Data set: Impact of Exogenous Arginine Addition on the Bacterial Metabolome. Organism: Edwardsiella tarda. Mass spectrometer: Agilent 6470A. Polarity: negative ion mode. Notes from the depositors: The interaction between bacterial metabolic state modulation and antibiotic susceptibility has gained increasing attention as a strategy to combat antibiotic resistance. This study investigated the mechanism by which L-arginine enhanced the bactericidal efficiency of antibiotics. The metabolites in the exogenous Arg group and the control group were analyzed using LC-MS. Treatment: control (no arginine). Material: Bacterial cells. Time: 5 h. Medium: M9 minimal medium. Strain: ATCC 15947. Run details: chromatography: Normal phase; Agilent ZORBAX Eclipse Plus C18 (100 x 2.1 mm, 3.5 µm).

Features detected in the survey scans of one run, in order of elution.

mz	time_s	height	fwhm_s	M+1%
466.293	587	2.1e6	4	-
438.992	587	2.0e6	4	-
512.788	587	2.0e6	12	-
1029.468	587	1.5e6	17	-
831.481	587	1.1e6	7	-
343.248	587	9.7e5	5	-
138.018	587	5.3e5	13	-
267.149	587	3.6e6	4	23
961.481	587	3.2e6	17	-
520.226	587	1.9e6	8	-
435.583	587	1.7e6	3	-
668.474	587	1.6e6	13	-
589.183	587	1.6e6	7	-
985.556	587	1.4e6	7	-
1329.753	587	8.6e5	2	-
1352.732	587	6.2e5	3	-
267.216	588	2.9e6	13	-
224.764	588	1.8e6	3	-
118.925	588	1.3e6	29	-
268.544	588	1.2e6	6	-
108.835	588	1.0e6	5	-
110.984	588	1.0e6	12	-
633.196	588	9.1e5	7	-
115.896	588	8.7e5	9	-
125.812	588	7.8e5	5	-
900.538	589	2.4e6	8	52
962.485	589	1.9e6	8	-
301.217	589	1.4e6	4	-
437.090	589	1.3e6	10	116
565.210	589	1.3e6	6	-
1351.733	589	1.0e6	3	-
217.878	589	9.4e5	6	-
217.884	589	6.0e5	7	-
109.314	589	1.9e6	15	-
843.174	589	9.9e5	6	-
512.288	590	2.9e6	14	-
324.134	590	9.4e5	6	-
268.317	590	9.5e5	9	-
435.847	591	4.3e6	3	-
434.650	591	2.7e6	8	-
